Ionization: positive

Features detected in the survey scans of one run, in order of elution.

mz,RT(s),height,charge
138.976,911,2.6e1,-
715.192,911,1.6e1,-
624.642,911,1.6e1,-
295.890,911,8.1e0,-
111.387,911,7.1e0,-
302.916,911,7.1e0,-
103.956,912,9.4e0,-
247.886,912,1.1e1,-
542.558,912,1.1e1,-
315.827,912,4.1e0,-
101.011,913,3.4e1,-
286.920,913,2.4e1,-
631.604,913,1.3e1,-
480.473,913,1.2e1,-
576.565,913,2.2e1,-
470.476,913,1.4e1,-
124.969,913,1.1e1,-
645.620,913,1.0e1,-
207.019,913,8.4e0,-
562.531,914,2.9e1,-
111.282,914,1.3e1,-
147.955,914,1.0e1,-
555.578,914,9.1e0,-
521.511,914,1.0e1,-
536.529,915,2.8e1,-
610.629,915,2.6e1,-
256.921,915,2.3e1,-
592.596,915,2.3e1,-
630.590,915,1.6e1,-
284.920,915,3.9e1,-
117.963,915,2.8e1,-
507.276,915,2.1e1,-
101.968,915,1.5e1,-
102.508,915,1.3e1,-
611.660,915,1.0e1,-
639.159,915,8.1e0,-
617.582,915,8.1e0,-
125.978,915,7.1e0,-
131.531,915,6.1e0,-
555.450,915,4.1e0,-
534.519,916,2.5e1,-
550.535,916,2.4e1,-
620.614,916,2.1e1,-
510.518,916,2.1e1,-
607.593,916,1.5e1,-
525.536,916,1.3e1,-
136.021,916,1.0e1,-
145.959,916,3.8e1,-
532.500,916,1.7e1,-
645.610,916,9.8e0,-
112.113,916,8.1e0,-
114.019,917,2.8e1,-
652.663,917,1.7e1,-
649.646,917,1.5e1,-
715.216,917,1.2e1,-
611.557,917,1.1e1,-
156.996,917,1.6e1,-
621.621,917,1.5e1,-
188.980,917,1.2e1,-
456.471,917,9.1e0,-
558.177,917,7.1e0,-
355.083,918,3.0e1,-
552.551,918,2.9e1,-
576.551,918,2.5e1,-
138.984,918,2.3e1,-
313.274,918,2.1e1,-
100.962,918,1.8e1,-
538.167,918,1.8e1,-
644.619,918,1.5e1,-
603.568,918,1.5e1,-
522.148,918,1.4e1,-
511.502,918,1.3e1,-
505.109,918,9.1e0,-
587.541,918,8.1e0,-
578.566,918,2.9e1,-
521.154,918,2.6e1,-
623.633,918,1.6e1,-
103.958,918,1.5e1,-
110.981,918,1.1e1,-
111.946,918,7.6e0,-
374.104,919,2.0e1,-
503.124,919,1.9e1,-
557.173,919,1.9e1,-
646.619,919,1.6e1,-
637.646,919,1.3e1,-
505.263,919,1.1e1,-
171.155,919,1.0e1,-
504.453,919,8.1e0,-
447.278,919,6.1e0,-
111.585,919,6.1e0,-
244.894,920,2.3e1,-
577.554,920,2.1e1,-
605.589,920,1.3e1,-
137.967,920,1.1e1,-
111.602,920,4.6e0,-
113.969,920,1.6e1,-
147.950,920,9.6e0,-
149.026,920,6.3e0,-
508.500,921,2.2e1,-
630.612,921,2.1e1,-
632.624,921,2.0e1,-
542.583,921,1.1e1,-
544.508,921,1.1e1,-
639.662,921,9.1e0,-
115.966,921,3.9e1,-
704.697,921,8.1e0,-
187.993,921,8.0e0,-
112.971,921,7.6e0,-
142.995,922,3.1e1,-
636.653,922,2.4e1,-
522.502,922,2.3e1,-
620.614,922,2.1e1,-
518.474,922,1.6e1,-
183.963,922,1.3e1,-
182.198,922,1.1e1,-
256.912,922,2.1e1,-
565.570,922,1.8e1,-
110.019,922,1.7e1,-
556.582,922,1.4e1,-
285.907,922,1.2e1,-
657.619,922,1.0e1,-
591.575,923,1.9e1,-
525.529,923,1.6e1,-
158.970,923,1.3e1,-
111.958,923,8.1e0,-
688.680,923,8.1e0,-
530.489,923,7.2e0,-
457.365,923,5.6e0,-
536.524,923,3.7e1,-
580.577,923,2.5e1,-
650.676,923,2.4e1,-
619.611,923,1.9e1,-
616.593,923,1.7e1,-
609.611,923,1.6e1,-
645.623,923,1.1e1,-
338.352,924,2.5e1,-
656.623,924,1.0e1,-
548.517,924,3.2e1,-
630.605,924,2.4e1,-
110.022,924,1.5e1,-
612.643,924,1.3e1,-
716.213,924,1.1e1,-
113.522,924,1.1e1,-
112.331,924,6.9e0,-
105.956,924,6.1e0,-
661.652,925,1.7e1,-
100.077,925,5.1e0,-
588.561,925,2.8e1,-
594.615,925,2.7e1,-
586.529,925,1.5e1,-
637.321,925,1.1e1,-
167.990,925,1.1e1,-
137.965,925,1.0e1,-
538.544,926,3.7e1,-
534.506,926,2.4e1,-
650.657,926,2.0e1,-
686.647,926,1.4e1,-
624.640,926,2.5e1,-
114.016,926,2.4e1,-
563.530,926,1.8e1,-
313.286,926,1.8e1,-
100.958,926,1.5e1,-
527.542,926,1.1e1,-
124.962,926,5.1e0,-
604.598,927,2.4e1,-
241.891,927,1.8e1,-
621.618,927,1.4e1,-
560.530,927,2.6e1,-
636.656,927,2.3e1,-
927.271,927,1.5e1,-
694.701,927,8.6e0,-
136.026,927,8.1e0,-
536.521,928,3.8e1,-
510.509,928,2.6e1,-
692.709,928,2.4e1,-
453.796,928,1.9e1,-
539.546,928,1.7e1,-
521.490,928,1.6e1,-
504.461,928,1.1e1,-
391.290,928,9.0e0,-
171.154,928,6.3e0,-
393.317,928,5.1e0,-
165.992,929,2.9e1,-
620.605,929,2.4e1,-
697.638,929,8.1e0,-
145.963,929,4.0e1,-
550.542,929,3.7e1,-
564.564,929,3.4e1,-
592.600,929,3.1e1,-
620.621,929,3.0e1,-
596.623,929,2.5e1,-
618.598,929,2.1e1,-
579.571,929,1.4e1,-
655.616,929,1.3e1,-
111.585,929,6.1e0,-
115.969,930,3.8e1,-
664.683,930,2.4e1,-
102.133,930,1.5e1,-
519.471,930,6.1e0,-
594.603,930,2.9e1,-
453.786,930,2.5e1,-
117.959,930,1.5e1,-
507.275,931,2.0e1,-
103.961,931,1.7e1,-
111.925,931,1.4e1,-
716.212,931,9.1e0,2
102.508,931,8.7e0,-
522.512,931,2.3e1,-
593.590,931,1.6e1,-
494.820,931,1.5e1,-
611.629,931,1.3e1,-
182.197,931,1.1e1,-
544.495,931,1.0e1,-
718.717,931,9.1e0,-
112.615,931,5.4e0,-
580.581,932,3.2e1,-
482.461,932,2.4e1,-
648.636,932,2.4e1,-
496.503,932,2.3e1,-
551.549,932,1.7e1,-
523.512,932,1.5e1,-
136.027,932,1.3e1,-
658.626,932,1.2e1,-
110.020,932,1.9e1,-
706.725,932,1.2e1,-
113.522,932,1.1e1,-
549.526,933,1.6e1,-
622.636,933,2.8e1,-
508.499,933,2.2e1,-
156.994,933,9.1e0,-
594.609,934,3.0e1,-
648.652,934,2.7e1,-
674.647,934,2.3e1,-
215.128,934,9.1e0,-
624.643,934,2.5e1,-
526.537,934,2.2e1,-
720.697,934,9.1e0,-
125.976,934,7.8e0,-
538.542,935,3.5e1,-
535.502,935,1.3e1,-
559.503,935,1.1e1,-
578.563,935,3.1e1,-
142.994,935,2.9e1,-
638.651,935,2.4e1,-
512.524,935,1.9e1,-
666.684,935,1.6e1,-
244.892,935,1.5e1,-
561.519,935,1.4e1,-
149.936,935,8.8e0,-
284.915,936,3.9e1,-
101.509,936,2.4e1,-
429.416,936,1.2e1,-
285.910,936,7.4e0,-
112.091,936,7.1e0,-
608.613,936,3.3e1,-
636.637,936,2.9e1,-
602.565,936,2.3e1,-
498.511,936,1.8e1,-
625.634,936,1.7e1,-
603.566,936,1.6e1,-
492.458,936,8.3e0,-
223.994,937,3.5e1,-
618.597,937,3.2e1,-
526.529,937,3.0e1,-
524.524,937,2.9e1,-
540.558,937,2.7e1,-
596.611,937,2.5e1,-
662.659,937,2.3e1,-
630.611,937,2.0e1,-
102.129,937,1.9e1,-
612.659,937,1.3e1,-
588.552,937,2.9e1,-
551.539,937,2.3e1,-
560.514,937,2.2e1,-
676.675,937,2.1e1,-
546.512,937,1.8e1,-
215.131,937,8.1e0,-
145.961,938,3.0e1,-
593.591,938,2.1e1,-
692.707,938,1.6e1,-
302.902,938,1.1e1,-
171.155,938,8.1e0,-
582.603,938,3.7e1,-
538.540,938,3.4e1,-
165.994,938,2.6e1,-
716.697,938,2.2e1,-
553.550,938,2.2e1,-
182.195,938,1.6e1,-
633.630,938,1.5e1,-
102.507,938,6.1e0,-
580.582,939,4.0e1,-
563.536,939,2.1e1,-
714.658,939,1.6e1,-
217.111,939,1.3e1,-
583.590,939,1.3e1,-
554.579,939,3.8e1,1
534.508,939,2.6e1,-
609.624,939,2.3e1,-
674.659,939,2.2e1,-
101.011,939,2.0e1,-
547.518,939,1.6e1,-
697.655,939,6.5e0,-
617.586,940,2.5e1,-
385.362,940,2.2e1,-
470.472,940,8.1e0,-
284.921,940,3.4e1,-
632.618,940,2.8e1,-
570.603,940,1.2e1,-
561.536,941,1.5e1,-
631.601,941,1.4e1,-
246.879,941,7.1e0,-
550.548,941,4.0e1,-
603.565,941,1.8e1,-
244.896,941,1.5e1,-
103.959,941,1.3e1,-
728.709,941,1.0e1,-
716.641,941,7.1e0,-
548.527,942,2.9e1,-
668.630,942,1.2e1,-
670.637,942,1.1e1,-
183.963,942,6.1e0,-
568.585,943,3.7e1,-
602.578,943,2.5e1,-
555.568,943,1.9e1,-
546.521,943,1.6e1,-
514.539,943,1.5e1,-
273.276,943,1.2e1,-
622.638,943,3.5e1,-
607.608,943,1.8e1,-
286.907,943,1.6e1,-
676.669,943,1.6e1,-
599.517,943,7.0e0,-
536.532,944,3.2e1,-
146.984,944,3.2e1,-
664.680,944,2.6e1,-
551.533,944,2.4e1,-
522.495,944,2.0e1,-
156.998,944,7.8e0,-
579.576,944,2.0e1,-
136.027,944,1.4e1,-
719.722,944,9.1e0,-
634.638,945,3.3e1,1
103.958,945,1.7e1,-
542.558,945,1.6e1,-
657.617,945,1.4e1,-
223.998,945,3.5e1,-
638.659,945,3.2e1,-
539.545,945,1.5e1,-
663.490,945,9.2e0,-
608.626,946,3.5e1,-
526.540,946,2.1e1,-
520.495,946,1.8e1,-
631.593,946,1.5e1,-
647.628,946,1.3e1,-
639.171,946,1.1e1,-
604.596,946,3.3e1,-
698.680,946,1.6e1,-
614.560,946,1.5e1,-
302.904,946,1.0e1,-
650.657,947,3.0e1,-
273.171,947,1.7e1,-
927.235,947,1.6e1,-
651.589,947,1.2e1,-
178.995,947,5.6e0,-
397.224,947,2.9e1,-
512.532,947,2.1e1,-
498.496,947,1.9e1,-
470.477,947,1.4e1,-
507.275,947,9.1e0,-
524.524,948,2.8e1,-
145.959,948,2.3e1,-
688.673,948,2.1e1,-
686.660,948,1.4e1,-
928.265,948,1.1e1,-
458.485,948,6.7e0,-
574.530,948,2.5e1,-
508.493,948,2.1e1,-
664.655,949,2.4e1,-
522.509,949,3.0e1,-
652.671,949,2.2e1,-
100.964,949,1.5e1,-
496.507,949,1.4e1,-
124.092,949,8.1e0,-
632.610,950,2.8e1,-
674.660,950,2.2e1,-
149.021,950,1.1e1,-
716.714,950,9.1e0,-
241.891,950,7.1e0,-
548.525,950,3.0e1,-
541.574,950,1.5e1,-
582.606,951,3.7e1,-
678.697,951,2.4e1,-
563.521,951,2.0e1,-
498.503,951,1.6e1,-
101.511,951,1.6e1,-
558.507,951,1.5e1,-
391.291,951,1.5e1,-
136.025,951,1.2e1,-
540.549,951,2.9e1,-
186.983,951,2.6e1,-
